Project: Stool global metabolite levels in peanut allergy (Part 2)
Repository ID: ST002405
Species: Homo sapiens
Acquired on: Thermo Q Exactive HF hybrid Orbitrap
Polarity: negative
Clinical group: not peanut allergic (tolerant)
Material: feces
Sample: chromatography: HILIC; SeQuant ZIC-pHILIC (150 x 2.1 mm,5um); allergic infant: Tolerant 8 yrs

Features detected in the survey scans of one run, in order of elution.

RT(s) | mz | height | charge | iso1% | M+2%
160 | 98.9658 | 4.3e4 | - | - | -
160 | 710.5360 | 4.2e4 | - | - | -
161 | 276.2094 | 2.6e5 | 2 | 57 | -
161 | 280.2409 | 2.5e5 | 2 | 44 | -
161 | 461.2493 | 1.7e5 | 2 | 52 | -
161 | 569.4568 | 1.5e5 | - | - | -
161 | 281.3372 | 1.4e5 | - | - | -
161 | 746.5395 | 1.4e5 | 1 | 49 | -
161 | 744.5237 | 1.2e5 | - | - | -
161 | 551.3361 | 1.2e5 | - | - | -
161 | 637.5199 | 1.0e5 | - | - | -
161 | 748.5547 | 9.6e4 | - | - | -
161 | 561.4885 | 9.3e4 | - | - | -
161 | 694.5406 | 9.0e4 | 1 | 69 | -
161 | 731.5218 | 8.8e4 | - | - | -
161 | 491.3206 | 8.7e4 | - | - | -
161 | 893.5749 | 7.7e4 | - | - | -
161 | 315.6424 | 7.6e4 | - | - | -
161 | 552.4638 | 7.4e4 | - | - | -
161 | 523.4729 | 7.2e4 | - | - | -
161 | 483.3150 | 6.8e4 | - | - | -
161 | 712.5523 | 6.6e4 | - | - | -
161 | 325.3113 | 6.4e4 | - | - | -
161 | 395.3896 | 6.2e4 | - | - | -
161 | 713.5549 | 6.2e4 | - | - | -
161 | 679.5297 | 6.1e4 | - | - | -
161 | 668.5266 | 5.9e4 | - | - | -
161 | 567.4413 | 5.7e4 | - | - | -
161 | 736.5192 | 5.3e4 | - | - | -
163 | 288.2379 | 2.2e5 | - | - | -
163 | 537.3199 | 2.1e5 | - | - | -
163 | 573.4892 | 2.1e5 | 1 | 35 | -
163 | 353.3424 | 1.9e5 | - | - | -
163 | 523.3036 | 1.8e5 | - | - | -
163 | 629.5162 | 1.7e5 | - | - | -
163 | 527.3049 | 1.7e5 | - | - | -
163 | 121.0286 | 1.5e5 | - | - | -
163 | 296.7369 | 1.3e5 | - | - | -
163 | 300.1395 | 1.3e5 | - | - | -
163 | 355.3215 | 1.3e5 | - | - | -
163 | 297.2796 | 1.3e5 | - | - | -
163 | 296.2354 | 1.2e5 | - | - | -
163 | 577.3507 | 1.2e5 | - | - | -
163 | 639.5351 | 1.0e5 | - | - | -
163 | 510.4608 | 9.9e4 | - | - | -
164 | 555.4419 | 2.8e5 | - | - | -
164 | 591.3907 | 2.7e5 | 1 | 62 | -
164 | 657.5466 | 2.5e5 | 1 | 60 | -
164 | 563.3348 | 2.5e5 | - | - | -
164 | 335.2952 | 2.1e5 | - | - | -
164 | 383.3531 | 1.9e5 | - | - | -
164 | 387.1846 | 1.8e5 | - | - | -
164 | 549.3194 | 1.5e5 | - | - | -
166 | 559.4734 | 2.6e5 | 1 | 59 | -
166 | 373.1691 | 2.3e5 | - | - | -
166 | 329.2694 | 2.3e5 | - | - | -
166 | 293.6115 | 2.3e5 | - | - | -
166 | 565.5201 | 2.2e5 | - | - | -
166 | 295.2641 | 2.1e5 | - | - | -
166 | 327.2904 | 2.1e5 | - | - | -
166 | 285.2145 | 1.9e5 | - | - | -
166 | 257.2012 | 1.8e5 | - | - | -
166 | 107.8771 | 1.6e5 | - | - | -
166 | 537.2516 | 1.6e5 | - | - | -
166 | 536.5046 | 8.1e4 | - | - | -
166 | 347.2590 | 6.2e4 | - | - | -
168 | 343.1214 | 2.6e5 | - | - | -
168 | 328.2493 | 2.5e5 | - | - | -
168 | 300.1215 | 2.5e5 | - | - | -
168 | 295.6172 | 2.3e5 | 2 | 40 | -
168 | 307.6908 | 2.1e5 | - | - | -
168 | 183.0104 | 2.0e5 | - | - | -
168 | 510.2905 | 1.9e5 | - | - | -
168 | 281.1324 | 1.9e5 | - | - | -
168 | 309.1530 | 1.7e5 | - | - | -
168 | 280.1326 | 1.0e5 | - | - | -
168 | 330.2647 | 9.1e4 | - | - | -
170 | 509.4577 | 2.8e5 | - | - | -
170 | 96.2248 | 2.5e5 | - | - | -
170 | 327.2320 | 2.4e5 | - | - | -
170 | 563.5040 | 2.3e5 | - | - | -
170 | 77.9420 | 2.3e5 | - | - | -
170 | 107.8786 | 2.3e5 | - | - | -
170 | 297.3360 | 2.1e5 | - | - | -
170 | 293.6301 | 2.1e5 | - | - | -
170 | 571.2939 | 2.1e5 | - | - | -
170 | 303.1186 | 2.1e5 | - | - | -
170 | 86.3625 | 2.0e5 | - | - | -
170 | 77.7898 | 2.0e5 | - | - | -
170 | 541.3195 | 1.2e5 | - | - | -
170 | 308.1194 | 1.2e5 | - | - | -
170 | 121.7846 | 1.1e5 | - | - | -
170 | 138.5632 | 1.1e5 | - | - | -
170 | 184.4786 | 1.1e5 | - | - | -
170 | 159.0655 | 1.0e5 | - | - | -
170 | 374.2444 | 1.0e5 | - | - | -
170 | 306.1751 | 9.3e4 | - | - | -
170 | 70.6961 | 8.4e4 | - | - | -
172 | 265.2535 | 2.9e5 | - | - | -
172 | 539.5051 | 2.8e5 | - | - | -
172 | 555.2996 | 2.7e5 | - | - | -
172 | 249.1861 | 2.6e5 | - | - | -
172 | 345.1372 | 2.5e5 | - | - | -
172 | 359.1171 | 2.3e5 | - | - | -
172 | 278.2204 | 2.2e5 | - | - | -
172 | 255.3812 | 1.3e5 | - | - | -
172 | 260.1249 | 1.3e5 | - | - | -
172 | 107.8821 | 1.2e5 | - | - | -
172 | 302.2337 | 1.1e5 | - | - | -
172 | 369.1742 | 1.0e5 | - | - | -
172 | 84.2664 | 7.9e4 | - | - | -
172 | 80.5123 | 7.7e4 | - | - | -
174 | 535.3089 | 2.7e5 | - | - | -
174 | 225.1855 | 2.6e5 | - | - | -
174 | 239.2381 | 2.4e5 | - | - | -
174 | 279.1488 | 2.4e5 | - | - | -
174 | 483.4414 | 2.3e5 | - | - | -
174 | 323.1683 | 2.0e5 | - | - | -
174 | 282.1655 | 1.6e5 | - | - | -
174 | 313.2748 | 1.3e5 | - | - | -
174 | 497.2937 | 1.2e5 | - | - | -
174 | 273.2076 | 1.1e5 | - | - | -
174 | 267.1964 | 1.1e5 | - | - | -
174 | 341.3061 | 1.1e5 | - | - | -
174 | 239.0596 | 1.1e5 | - | - | -
174 | 557.3147 | 1.1e5 | - | - | -
174 | 77.7675 | 1.0e5 | - | - | -
174 | 539.2683 | 9.0e4 | - | - | -
174 | 77.8123 | 8.5e4 | - | - | -
174 | 483.2721 | 8.2e4 | - | - | -
174 | 341.2697 | 7.9e4 | - | - | -
176 | 256.2034 | 2.8e5 | - | - | -
176 | 249.1149 | 2.8e5 | - | - | -
176 | 286.2228 | 2.6e5 | - | - | -
176 | 293.2122 | 2.4e5 | - | - | -
176 | 253.1810 | 2.2e5 | - | - | -
176 | 96.2252 | 1.2e5 | - | - | -
176 | 256.1222 | 1.1e5 | - | - | -
176 | 481.4262 | 1.0e5 | - | - | -
176 | 86.3636 | 9.4e4 | - | - | -
176 | 77.7560 | 9.1e4 | - | - | -
176 | 77.7445 | 8.9e4 | - | - | -
176 | 292.6213 | 8.7e4 | - | - | -
176 | 77.9427 | 8.4e4 | - | - | -
176 | 77.9406 | 7.7e4 | - | - | -
176 | 159.0711 | 7.5e4 | - | - | -
176 | 159.0625 | 6.0e4 | - | - | -
178 | 426.1950 | 2.6e5 | - | - | -
178 | 274.1411 | 2.5e5 | - | - | -
178 | 354.1382 | 2.4e5 | - | - | -
178 | 279.6141 | 2.3e5 | - | - | -
178 | 308.6349 | 2.3e5 | 2 | 41 | -
178 | 240.1727 | 2.3e5 | - | - | -
178 | 186.0967 | 2.2e5 | - | - | -
178 | 412.1797 | 2.2e5 | - | - | -
178 | 439.1065 | 2.2e5 | - | - | -
178 | 301.2170 | 2.2e5 | - | - | -
178 | 285.1438 | 1.0e5 | - | - | -
178 | 407.2072 | 9.8e4 | - | - | -
178 | 226.5913 | 8.4e4 | - | - | -
178 | 230.1599 | 8.2e4 | - | - | -
178 | 331.1916 | 8.1e4 | - | - | -
178 | 439.2466 | 7.7e4 | - | - | -
178 | 433.2959 | 7.0e4 | - | - | -
178 | 553.2830 | 6.0e4 | - | - | -
180 | 267.1328 | 2.8e5 | - | - | -
180 | 187.1048 | 2.8e5 | - | - | -
180 | 239.0852 | 2.5e5 | - | - | -
180 | 292.6676 | 2.3e5 | - | - | -
180 | 196.0933 | 2.3e5 | - | - | -
180 | 411.2395 | 2.2e5 | - | - | -
180 | 575.4309 | 2.0e5 | - | - | -
180 | 319.2272 | 2.0e5 | - | - | -
180 | 442.1901 | 2.0e5 | - | - | -
180 | 427.3783 | 1.9e5 | - | - | -
180 | 106.0399 | 1.8e5 | - | - | -
180 | 352.1223 | 1.8e5 | - | - | -
180 | 333.2073 | 9.0e4 | - | - | -
180 | 357.2649 | 8.6e4 | - | - | -
180 | 70.6975 | 8.0e4 | - | - | -
182 | 254.1247 | 2.7e5 | - | - | -
182 | 258.5722 | 2.7e5 | - | - | -
182 | 390.2401 | 2.1e5 | - | - | -
182 | 393.1952 | 2.0e5 | - | - | -
182 | 383.1529 | 1.9e5 | - | - | -
182 | 328.1615 | 1.8e5 | - | - | -
182 | 414.1225 | 1.8e5 | - | - | -
182 | 431.3164 | 1.7e5 | - | - | -
182 | 347.1864 | 1.6e5 | - | - | -
182 | 401.2005 | 1.6e5 | - | - | -
182 | 335.2228 | 1.6e5 | - | - | -
182 | 395.1716 | 1.6e5 | - | - | -
182 | 194.5960 | 1.6e5 | - | - | -
182 | 531.2996 | 1.4e5 | - | - | -
184 | 371.2589 | 2.3e5 | - | - | -
184 | 238.1574 | 2.2e5 | - | - | -
184 | 215.1647 | 2.1e5 | - | - | -
184 | 261.1781 | 2.0e5 | 2 | 46 | -
184 | 285.2071 | 1.9e5 | - | - | -
184 | 220.1782 | 1.5e5 | - | - | -
184 | 349.2016 | 1.5e5 | - | - | -
184 | 477.3220 | 1.4e5 | - | - | -
184 | 232.1118 | 1.4e5 | - | - | -
184 | 252.1730 | 1.4e5 | - | - | -
184 | 205.1594 | 1.2e5 | - | - | -
186 | 305.1757 | 2.2e5 | - | - | -
186 | 307.1553 | 2.2e5 | - | - | -
186 | 298.1449 | 2.1e5 | - | - | -
186 | 331.2491 | 1.8e5 | - | - | -
186 | 319.1915 | 1.8e5 | - | - | -
186 | 283.1462 | 1.7e5 | - | - | -
186 | 263.1652 | 1.7e5 | - | - | -
186 | 253.5620 | 1.6e5 | - | - | -
186 | 255.6305 | 1.6e5 | - | - | -
186 | 496.2737 | 1.4e5 | - | - | -
186 | 275.1937 | 1.3e5 | - | - | -
186 | 331.1219 | 1.3e5 | - | - | -
186 | 413.1638 | 1.2e5 | - | - | -
186 | 260.1703 | 1.2e5 | - | - | -
186 | 339.2535 | 1.2e5 | - | - | -
186 | 317.1757 | 1.2e5 | - | - | -
186 | 306.6827 | 1.0e5 | - | - | -
186 | 249.1495 | 1.0e5 | - | - | -
186 | 233.6214 | 1.0e5 | - | - | -
186 | 212.0777 | 9.4e4 | - | - | -
186 | 523.3643 | 9.3e4 | - | - | -
187 | 225.1040 | 2.3e5 | - | - | -
187 | 213.1491 | 1.8e5 | - | - | -
187 | 178.0176 | 1.7e5 | - | - | -
187 | 246.1548 | 1.4e5 | - | - | -
187 | 443.1743 | 1.4e5 | - | - | -
187 | 237.1500 | 1.3e5 | - | - | -
187 | 224.1416 | 1.2e5 | - | - | -
187 | 335.1860 | 1.1e5 | - | - | -
187 | 114.9354 | 1.1e5 | - | - | -
187 | 156.1149 | 1.1e5 | - | - | -
187 | 473.2768 | 1.0e5 | - | - | -
187 | 315.1970 | 1.0e5 | - | - | -
187 | 179.0908 | 9.8e4 | - | - | -
187 | 345.2074 | 9.6e4 | - | - | -
187 | 241.1175 | 8.8e4 | - | - | -
187 | 365.1968 | 7.8e4 | - | - | -
189 | 165.0404 | 1.9e5 | - | - | -
189 | 212.1416 | 1.7e5 | - | - | -
189 | 220.0757 | 1.5e5 | - | - | -
189 | 445.2957 | 1.3e5 | - | - | -
189 | 226.1570 | 1.2e5 | - | - | -
189 | 168.1151 | 1.1e5 | - | - | -
189 | 265.1810 | 1.0e5 | - | - | -
189 | 278.1359 | 9.0e4 | - | - | -
189 | 283.1915 | 8.7e4 | - | - | -
189 | 464.3143 | 8.3e4 | - | - | -
189 | 199.1339 | 7.9e4 | - | - | -
189 | 375.4217 | 7.3e4 | - | - | -
189 | 254.1524 | 6.9e4 | - | - | -
189 | 557.3317 | 6.5e4 | - | - | -
191 | 368.1898 | 2.7e5 | - | - | -
191 | 423.0757 | 2.3e5 | - | - | -
191 | 106.0401 | 2.2e5 | - | - | -
191 | 420.2296 | 2.0e5 | - | - | -
191 | 185.1116 | 1.7e5 | - | - | -
191 | 225.1494 | 1.4e5 | - | - | -
191 | 418.2131 | 1.3e5 | - | - | -
191 | 249.0800 | 1.0e5 | - | - | -
191 | 248.1294 | 9.6e4 | - | - | -
191 | 261.1144 | 9.0e4 | - | - | -
191 | 411.1486 | 8.1e4 | - | - | -
191 | 259.1912 | 8.0e4 | - | - | -
191 | 292.1327 | 6.8e4 | - | - | -
191 | 461.3274 | 6.1e4 | - | - | -
191 | 370.1333 | 5.7e4 | - | - | -
191 | 381.2644 | 5.2e4 | - | - | -
192 | 447.3118 | 2.8e5 | - | - | -
192 | 366.1745 | 2.7e5 | - | - | -
192 | 375.1846 | 2.7e5 | 1 | 20 | -
192 | 165.9785 | 2.5e5 | - | - | -
192 | 347.2226 | 2.4e5 | - | - | -
192 | 287.2231 | 2.2e5 | - | - | -
192 | 379.0861 | 2.2e5 | - | - | -
192 | 433.3323 | 2.1e5 | - | - | -
192 | 248.1703 | 2.0e5 | - | - | -
192 | 293.1402 | 1.9e5 | 2 | 35 | -
192 | 279.1602 | 1.9e5 | - | - | -
192 | 436.2829 | 1.8e5 | - | - | -
192 | 247.9315 | 1.6e5 | - | - | -
192 | 100.9846 | 1.6e5 | - | - | -
192 | 223.1815 | 1.5e5 | - | - | -
192 | 214.1444 | 1.4e5 | - | - | -
192 | 495.3326 | 1.4e5 | - | - | -
192 | 427.2162 | 1.2e5 | - | - | -
192 | 479.3377 | 1.2e5 | - | - | -
192 | 282.1381 | 1.1e5 | - | - | -
192 | 449.2909 | 9.3e4 | - | - | -
192 | 537.3429 | 8.9e4 | - | - | -
192 | 249.0809 | 8.6e4 | - | - | -
192 | 425.2912 | 7.7e4 | - | - | -
192 | 270.1835 | 7.3e4 | - | - | -
192 | 372.1123 | 7.1e4 | - | - | -
192 | 327.1244 | 7.1e4 | - | - | -
192 | 439.2922 | 7.0e4 | - | - | -
192 | 231.0696 | 7.0e4 | - | - | -
192 | 247.1176 | 6.0e4 | - | - | -
194 | 247.1627 | 2.8e5 | 2 | 33 | -
194 | 556.3265 | 2.1e5 | - | - | -
194 | 373.0925 | 1.9e5 | - | - | -
194 | 355.2491 | 1.8e5 | - | - | -
194 | 274.6042 | 1.6e5 | - | - | -
194 | 275.1306 | 1.5e5 | - | - | -
194 | 285.1819 | 1.1e5 | - | - | -
194 | 281.1758 | 1.1e5 | - | - | -
194 | 208.0975 | 1.0e5 | - | - | -
194 | 283.1294 | 1.0e5 | - | - | -
194 | 247.6305 | 9.3e4 | - | - | -
194 | 435.2745 | 8.7e4 | - | - | -
194 | 493.3170 | 7.4e4 | - | - | -
194 | 413.2770 | 7.4e4 | - | - | -
194 | 217.0174 | 7.3e4 | - | - | -
194 | 115.0392 | 6.6e4 | - | - | -
194 | 234.0769 | 6.1e4 | - | - | -
196 | 232.1011 | 2.4e5 | - | - | -
196 | 311.1403 | 2.4e5 | - | - | -
196 | 210.1133 | 1.8e5 | - | - | -
196 | 301.2020 | 1.6e5 | - | - | -
196 | 200.0596 | 1.5e5 | - | - | -
196 | 245.0486 | 1.5e5 | - | - | -
196 | 497.3485 | 1.1e5 | - | - | -
196 | 191.0709 | 1.0e5 | - | - | -
196 | 264.1382 | 1.0e5 | - | - | -
196 | 389.1339 | 9.3e4 | - | - | -
196 | 261.6309 | 9.3e4 | - | - | -
196 | 521.3487 | 8.7e4 | - | - | -
196 | 431.2107 | 8.4e4 | - | - | -
196 | 263.6325 | 7.2e4 | - | - | -
196 | 285.1567 | 6.9e4 | - | - | -
196 | 362.2086 | 6.8e4 | - | - | -
196 | 182.0092 | 6.3e4 | - | - | -
196 | 190.1282 | 5.7e4 | - | - | -
196 | 390.1378 | 5.1e4 | - | - | -
196 | 212.6431 | 4.8e4 | - | - | -
198 | 253.5705 | 2.6e5 | - | - | -
198 | 165.0916 | 1.8e5 | - | - | -
198 | 234.1134 | 1.4e5 | - | - | -
198 | 243.9778 | 1.2e5 | - | - | -
198 | 401.1272 | 1.1e5 | - | - | -
198 | 463.3060 | 1.1e5 | - | - | -
198 | 469.2271 | 1.0e5 | - | - | -
198 | 163.0761 | 9.6e4 | - | - | -
198 | 167.0381 | 9.4e4 | - | - | -
198 | 116.0708 | 9.0e4 | - | - | -
198 | 437.2907 | 8.6e4 | - | - | -
198 | 288.1134 | 8.2e4 | - | - | -
198 | 397.2136 | 7.6e4 | - | - | -
198 | 200.0962 | 7.6e4 | - | - | -
198 | 411.1112 | 6.1e4 | - | - | -
198 | 259.1819 | 5.6e4 | - | - | -
198 | 333.2068 | 5.3e4 | - | - | -
199 | 327.2175 | 2.4e5 | - | - | -
199 | 246.5625 | 1.9e5 | - | - | -
199 | 183.1020 | 1.6e5 | - | - | -
199 | 381.1921 | 1.4e5 | - | - | -
199 | 319.1554 | 1.1e5 | - | - | -
199 | 271.1668 | 1.1e5 | - | - | -
199 | 360.1964 | 9.6e4 | - | - | -
199 | 325.1302 | 9.5e4 | - | - | -
199 | 391.1398 | 9.4e4 | - | - | -
199 | 361.0960 | 7.9e4 | - | - | -
199 | 435.3478 | 7.7e4 | - | - | -
199 | 235.1077 | 7.1e4 | - | - | -
199 | 395.0804 | 6.2e4 | - | - | -
199 | 406.2353 | 6.0e4 | - | - | -
199 | 240.6220 | 5.3e4 | - | - | -
199 | 265.1195 | 5.0e4 | - | - | -
199 | 242.6230 | 4.9e4 | - | - | -
199 | 403.2494 | 4.9e4 | - | - | -
201 | 106.0403 | 2.5e5 | - | - | -
201 | 199.0879 | 2.3e5 | 2 | 21 | -
201 | 391.4272 | 2.2e5 | 1 | 24 | -
201 | 200.1290 | 2.2e5 | - | - | -
201 | 424.2471 | 1.8e5 | - | - | -
201 | 395.1974 | 1.6e5 | - | - | -
201 | 303.1383 | 1.1e5 | - | - | -
201 | 448.3055 | 8.8e4 | - | - | -
201 | 212.0964 | 7.4e4 | - | - | -
201 | 242.1760 | 6.8e4 | - | - | -
203 | 153.0187 | 1.5e5 | - | - | -
203 | 783.5763 | 1.4e5 | 1 | 51 | -
203 | 243.1238 | 1.4e5 | - | - | -
203 | 267.5779 | 1.3e5 | - | - | -
203 | 100.9846 | 1.2e5 | - | - | -
203 | 160.0686 | 9.1e4 | - | - | -
203 | 425.2179 | 8.9e4 | - | - | -
203 | 343.0827 | 7.1e4 | - | - | -
203 | 225.0597 | 6.8e4 | - | - | -
203 | 421.0599 | 6.8e4 | - | - | -
203 | 475.2683 | 6.1e4 | - | - | -
203 | 215.1361 | 4.9e4 | - | - | -
203 | 311.1612 | 4.9e4 | - | - | -
205 | 487.3428 | 2.4e5 | 1 | 29 | -
205 | 348.1930 | 2.3e5 | - | - | -
205 | 141.0915 | 2.2e5 | - | - | -
